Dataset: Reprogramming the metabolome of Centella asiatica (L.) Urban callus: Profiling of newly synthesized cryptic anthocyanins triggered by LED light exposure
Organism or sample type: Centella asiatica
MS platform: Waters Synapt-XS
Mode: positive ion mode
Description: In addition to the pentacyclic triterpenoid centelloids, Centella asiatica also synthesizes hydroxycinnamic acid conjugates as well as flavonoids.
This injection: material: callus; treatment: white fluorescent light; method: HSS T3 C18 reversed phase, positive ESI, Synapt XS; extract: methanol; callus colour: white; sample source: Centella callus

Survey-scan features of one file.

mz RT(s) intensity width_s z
228.254 920 3.7e2 3 -
170.113 920 3.3e2 25 -
269.285 920 3.0e2 2 -
709.553 921 3.8e2 3 -
280.187 921 2.6e2 4 -
301.162 921 2.2e2 5 -
267.293 921 2.5e2 5 -
297.271 923 3.9e2 2 -
297.265 923 2.3e2 3 -
710.549 923 2.2e2 8 -
709.547 924 4.2e2 3 -
280.124 925 4.7e2 7 -
225.156 925 3.4e2 12 -
217.124 925 3.1e2 1 -
167.109 925 2.5e2 9 -
557.371 925 3.6e2 2 1
557.353 925 3.3e2 2 -
280.123 926 2.7e2 2 -
355.317 926 2.4e2 2 -
267.292 926 2.4e2 3 -
319.253 926 2.3e2 6 -
248.193 926 7.8e2 36 -
355.322 926 2.2e2 2 -
183.144 926 3.6e2 3 -
301.104 926 2.8e2 1 -
158.113 926 2.7e2 5 -
174.143 927 4.0e2 3 -
165.130 927 7.7e2 67 -
301.100 927 3.1e2 3 -
230.163 928 3.6e2 11 -
709.537 928 4.3e2 3 -
226.181 929 4.6e2 2 -
230.165 929 3.4e2 3 -
319.261 929 2.2e2 4 -
327.281 929 6.2e2 3 1
171.166 929 5.3e2 9 -
342.134 930 5.1e2 14 -
371.324 930 2.7e2 2 -
371.307 930 3.7e2 2 -
207.144 930 3.2e2 6 -
415.342 930 2.2e2 3 -
217.128 931 3.9e2 1 -
228.252 932 3.4e2 2 -
576.544 932 2.8e2 3 -
576.555 932 2.9e2 2 1
171.167 932 4.8e2 5 -
498.382 932 2.3e2 3 -
709.546 932 5.2e2 10 1
498.389 932 2.8e2 2 -
199.199 933 2.8e2 22 -
217.125 933 3.2e2 3 -
207.146 933 2.6e2 7 -
710.556 934 2.6e2 2 -
576.568 935 3.7e2 7 -
528.366 935 2.9e2 2 -
731.526 935 2.7e2 11 -
528.351 935 2.4e2 1 -
527.356 935 7.9e2 2 -
355.317 936 2.2e2 6 -
283.287 936 2.7e2 3 -
370.328 936 2.5e2 2 -
634.500 936 2.4e2 3 1
590.490 936 3.6e2 3 -
595.435 936 2.9e2 2 -
414.361 936 2.8e2 2 1
171.165 937 5.4e2 3 -
590.479 937 3.2e2 3 1
546.454 937 4.3e2 1 1
360.272 937 2.6e2 4 -
463.347 937 7.4e2 3 1
502.422 937 3.7e2 3 1
458.394 937 2.9e2 3 1
507.376 937 6.5e2 3 1
551.404 937 2.9e2 4 -
301.101 937 2.8e2 9 -
576.558 938 3.1e2 4 1
326.191 938 2.7e2 2 -
183.142 938 6.2e2 13 -
355.317 938 2.6e2 2 -
209.122 938 2.2e2 4 -
217.128 939 3.7e2 3 -
158.112 939 2.2e2 13 -
248.193 940 5.3e2 3 -
576.568 940 2.8e2 2 -
229.163 940 6.0e2 18 -
709.540 940 4.3e2 2 -
267.289 940 2.9e2 2 -
225.156 941 3.6e2 3 -
342.131 941 2.9e2 3 -
217.128 941 3.1e2 2 -
242.308 943 3.4e2 1 -
425.253 943 6.0e2 3 -
207.145 943 4.0e2 4 -
403.271 943 2.6e2 2 -
231.149 943 2.6e2 3 -
217.125 944 4.8e2 13 -
283.291 944 3.1e2 5 -
311.332 944 2.6e2 2 -
709.530 944 4.6e2 3 -
230.163 945 3.8e2 18 -
709.549 945 5.4e2 12 -
167.112 945 2.5e2 10 -
231.149 946 2.8e2 3 -
267.294 946 5.8e2 4 -
576.572 946 5.5e2 3 -
710.562 946 2.4e2 3 -
601.536 946 2.2e2 1 -
207.144 947 3.9e2 4 -
199.201 947 3.6e2 3 -
600.558 947 2.5e2 3 -
704.572 947 2.4e2 1 -
239.171 947 2.9e2 2 -
513.463 947 2.7e2 1 -
495.426 947 2.2e2 1 -
430.358 948 2.7e2 2 -
600.529 948 5.4e2 5 1
704.583 948 3.7e2 3 1
557.496 948 2.7e2 4 -
297.272 948 2.6e2 3 -
577.580 948 2.3e2 2 -
283.203 948 2.3e2 2 -
517.417 948 3.2e2 3 -
561.449 948 3.1e2 5 -
355.324 948 2.7e2 3 -
231.146 948 2.4e2 7 -
239.175 949 2.7e2 2 -
539.470 949 2.4e2 3 -
283.198 949 2.2e2 1 -
473.389 949 6.4e2 5 1
283.288 949 5.3e2 6 -
380.372 949 5.3e2 4 1
385.329 949 5.2e2 4 -
280.287 949 5.1e2 2 -
517.428 949 3.8e2 3 1
597.548 949 2.9e2 14 -
158.111 949 2.5e2 9 -
280.292 949 4.7e2 2 -
495.436 949 4.0e2 3 -
195.141 949 3.6e2 6 -
228.254 949 2.9e2 5 -
407.375 949 4.9e2 5 1
337.302 949 2.2e2 4 -
451.402 950 5.0e2 3 -
513.466 950 4.3e2 3 -
430.364 950 2.8e2 3 -
425.414 950 2.7e2 2 -
1084.769 950 3.7e2 3 1
710.550 950 2.2e2 6 -
607.310 950 6.0e2 3 1
283.204 950 2.5e2 3 -
199.195 950 5.7e2 2 -
1040.709 950 4.3e2 3 -
452.415 950 2.4e2 3 -
239.171 951 3.3e2 3 -
385.325 951 2.6e2 1 -
297.268 951 2.5e2 3 -
1040.723 951 5.6e2 3 1
1040.745 951 4.9e2 3 1
996.704 951 8.0e2 3 -
953.718 951 2.6e2 2 -
1085.788 951 2.2e2 1 -
576.561 951 7.6e2 13 -
1001.661 951 2.3e2 1 1
953.682 952 6.5e2 2 -
996.684 952 6.1e2 2 1
954.662 952 2.3e2 2 1
300.317 952 3.0e2 3 -
275.285 953 5.5e2 3 -
283.291 953 4.3e2 13 -
891.587 953 2.3e2 3 1
891.606 953 2.2e2 4 -
688.574 953 2.2e2 4 -
337.308 953 2.3e2 2 -
865.625 953 5.0e2 3 -
891.621 953 2.4e2 2 1
275.281 953 7.3e2 3 -
909.634 953 5.4e2 2 1
158.113 953 2.2e2 6 -
341.298 954 2.8e2 2 -
279.258 954 2.2e2 3 -
319.313 954 6.8e2 2 1
820.562 954 6.4e2 4 -
380.367 954 2.5e2 2 -
336.351 954 2.5e2 3 -
866.620 954 2.4e2 3 1
577.558 954 2.8e2 2 -
297.268 954 2.2e2 3 -
820.590 954 7.4e2 4 1
451.402 954 3.7e2 3 1
847.578 954 3.0e2 3 -
230.161 954 3.0e2 6 -
495.433 954 2.6e2 3 -
473.390 954 2.5e2 2 -
476.433 954 2.3e2 3 -
364.343 954 2.2e2 2 -
380.371 954 4.8e2 1 -
336.341 954 3.3e2 2 -
476.440 954 2.7e2 2 -
577.586 954 2.3e2 4 -
385.329 955 2.7e2 3 -
803.550 955 2.3e2 3 -
776.551 955 5.5e2 3 1
280.182 955 2.2e2 4 -
777.542 956 2.7e2 2 -
687.556 956 3.2e2 5 1
732.520 956 4.4e2 2 1
337.305 956 3.0e2 3 -
704.581 956 2.6e2 6 -
158.112 956 3.0e2 10 -
355.323 956 2.2e2 8 -
268.298 957 3.3e2 2 -
577.575 957 2.9e2 5 -
297.273 957 2.4e2 3 -
704.592 957 2.4e2 1 -
209.124 957 4.3e2 6 -
313.300 957 3.2e2 3 -
577.558 957 3.0e2 4 -
199.202 958 3.2e2 2 -
407.304 958 2.3e2 3 -
352.357 958 2.2e2 2 -
256.286 959 2.6e2 2 -
597.536 959 2.4e2 5 -
195.140 959 2.3e2 10 -
281.274 959 4.0e2 8 -
231.146 959 2.9e2 9 -
170.113 959 8.0e2 11 -
187.144 960 7.8e2 24 -
280.123 960 7.6e2 11 -
199.199 960 5.0e2 6 -
198.167 960 2.2e2 2 -
158.169 960 4.5e2 14 -
230.163 960 3.3e2 8 -
179.084 960 2.5e2 4 -
207.144 961 5.6e2 16 -
244.146 961 2.2e2 3 -
280.189 962 2.3e2 3 -
326.332 963 2.2e2 2 -
174.145 963 5.2e2 17 -
200.185 965 2.8e2 2 -
297.319 966 5.3e2 2 -
526.481 966 5.6e2 3 1
570.520 966 3.3e2 2 -
438.429 966 2.8e2 2 -
438.420 966 4.1e2 1 -
482.451 967 6.0e2 4 1
394.384 967 2.2e2 3 -
570.511 968 4.5e2 3 -
482.456 969 3.6e2 2 -
279.121 972 7.1e2 2 -
270.304 977 4.2e2 1 -
311.338 977 2.5e2 1 -
279.115 997 3.2e2 5 -
279.119 1005 3.7e2 2 -
607.355 1007 2.7e2 3 -
607.342 1008 2.8e2 2 -
279.120 1018 2.4e2 2 -
279.117 1023 2.6e2 3 -
359.269 1035 2.4e2 2 -
359.275 1077 3.7e2 3 -
359.271 1079 7.2e2 2 -
354.318 1079 6.0e2 8 -
355.318 1079 2.5e2 1 -
124.096 1079 7.6e2 1 -
231.157 1079 7.0e2 1 -
144.996 1079 5.9e2 1 -
189.130 1079 5.6e2 1 -
148.100 1079 5.5e2 1 -
226.160 1079 3.8e2 2 -
709.556 1079 3.3e2 2 -
312.222 1079 7.7e2 1 -
709.542 1079 4.4e2 2 -
347.261 1079 3.2e2 1 -
146.993 1080 2.4e2 2 -
306.232 1080 2.3e2 1 -
388.295 1080 2.3e2 1 -
261.154 1080 2.2e2 2 -
704.583 1080 2.4e2 1 1
575.557 1080 7.1e2 2 1
217.127 1080 4.2e2 2 -
152.050 1080 3.1e2 2 -
281.019 1080 2.8e2 1 -
182.005 1080 7.6e2 2 -
219.003 1080 6.2e2 2 -
225.050 1080 4.5e2 3 -
223.036 1080 4.1e2 2 -
209.123 1080 3.5e2 2 -
140.000 1080 3.4e2 1 -
192.079 1081 5.0e2 2 -
201.993 1081 4.0e2 2 -
243.027 1081 3.6e2 2 -
260.036 1081 3.6e2 2 -
190.998 1081 3.2e2 2 -
209.030 1081 2.7e2 1 -
296.999 1081 2.5e2 1 -
687.557 1081 2.2e2 1 -
125.998 1081 4.6e2 2 -
207.035 1081 4.5e2 2 -
236.973 1081 2.6e2 2 -
184.020 1081 2.6e2 3 -
216.003 1082 2.8e2 2 -
264.980 1082 4.9e2 4 -
229.162 1082 3.4e2 11 -
174.142 1082 2.2e2 3 -
199.049 1083 2.2e2 6 -
170.113 1083 2.2e2 4 -
359.275 1084 2.9e2 4 -
229.165 1085 2.5e2 2 -
199.198 1085 2.2e2 14 -
264.980 1085 3.6e2 2 -
174.144 1086 2.5e2 9 -
289.964 1086 2.4e2 2 -
165.129 1086 2.2e2 2 -
496.910 1087 2.8e2 4 -
359.271 1087 2.6e2 3 -
171.165 1087 5.0e2 8 -
257.955 1088 5.2e2 2 -
158.112 1088 2.2e2 10 -
416.932 1088 4.1e2 2 1
360.939 1088 3.0e2 2 -
322.990 1088 2.8e2 1 -
298.990 1088 2.2e2 1 -
281.953 1088 4.0e2 2 -
416.943 1088 3.7e2 2 -
354.315 1089 3.7e2 4 -
174.145 1091 2.3e2 6 -
229.164 1092 2.4e2 3 -
264.981 1092 2.9e2 3 -
171.163 1092 3.4e2 1 -
354.320 1092 3.8e2 1 -
191.010 1092 2.3e2 4 -
264.978 1093 4.2e2 3 -
171.166 1093 3.1e2 1 -
354.319 1094 2.6e2 4 -
187.142 1094 3.2e2 2 -
200.007 1095 5.1e2 5 -
171.163 1095 3.4e2 2 -
171.166 1095 3.4e2 5 -
264.981 1095 2.4e2 2 -
187.147 1096 2.4e2 2 -
199.047 1099 2.8e2 8 -
264.981 1100 3.2e2 3 -
223.946 1100 2.4e2 3 -
354.311 1100 2.4e2 4 -
354.322 1101 2.5e2 2 -
199.048 1101 2.7e2 6 -
158.111 1101 2.3e2 3 -
163.013 1102 2.3e2 12 -
280.120 1102 3.6e2 7 -
264.979 1102 2.8e2 3 -
171.164 1103 3.0e2 8 -
354.319 1103 2.7e2 2 -
354.315 1104 2.9e2 1 -
280.125 1104 2.2e2 3 -
158.017 1105 3.6e2 14 -
187.145 1106 2.6e2 20 -
228.003 1106 2.2e2 6 -
191.011 1109 6.2e2 17 -
158.018 1111 2.9e2 10 -
223.950 1112 2.4e2 6 -
158.976 1112 5.9e2 63 -
280.124 1116 3.8e2 10 -
354.318 1116 2.3e2 8 -
280.119 1117 2.8e2 3 -
354.312 1117 2.2e2 4 -
280.125 1119 2.6e2 7 -
280.120 1121 3.0e2 5 -
183.002 1122 2.3e2 8 -
224.149 1124 2.4e2 12 -
171.167 1125 2.4e2 2 -
185.002 1125 2.3e2 4 -
171.163 1126 2.6e2 4 -
158.016 1129 3.4e2 5 -
200.007 1131 3.8e2 18 -
280.123 1132 2.9e2 5 -
187.143 1134 2.3e2 7 -
171.166 1135 2.8e2 13 -
183.003 1135 2.3e2 6 -
224.145 1135 2.2e2 1 -
280.120 1136 2.8e2 3 -
191.011 1136 2.7e2 7 -
224.152 1136 2.3e2 4 -
171.164 1136 2.5e2 13 -
280.124 1139 2.5e2 2 -
187.143 1141 2.7e2 6 -
280.120 1142 2.6e2 2 -
279.184 1145 2.2e2 8 -
224.149 1145 3.0e2 6 -
187.144 1149 2.4e2 5 -
171.160 1149 2.4e2 2 -
171.165 1151 2.5e2 4 -
187.144 1154 2.7e2 13 -
186.974 1161 2.9e2 2 -
280.121 1161 2.9e2 7 -
224.144 1165 2.6e2 1 -
187.144 1166 2.2e2 4 -
224.147 1168 3.2e2 3 -
280.118 1170 3.3e2 2 -
171.164 1170 3.0e2 18 -
200.007 1170 3.7e2 6 -
171.166 1173 3.1e2 4 -
224.148 1174 4.0e2 8 -
224.150 1174 4.2e2 5 -
280.124 1174 3.1e2 1 -
280.121 1176 2.7e2 3 -
279.185 1177 2.5e2 16 -
187.144 1182 3.1e2 15 -
280.122 1183 2.6e2 4 -
280.119 1184 2.5e2 3 -
200.007 1186 3.3e2 8 -
224.147 1187 3.0e2 10 -
187.143 1187 2.2e2 14 -
194.134 1187 2.2e2 4 -
194.135 1191 2.9e2 7 -
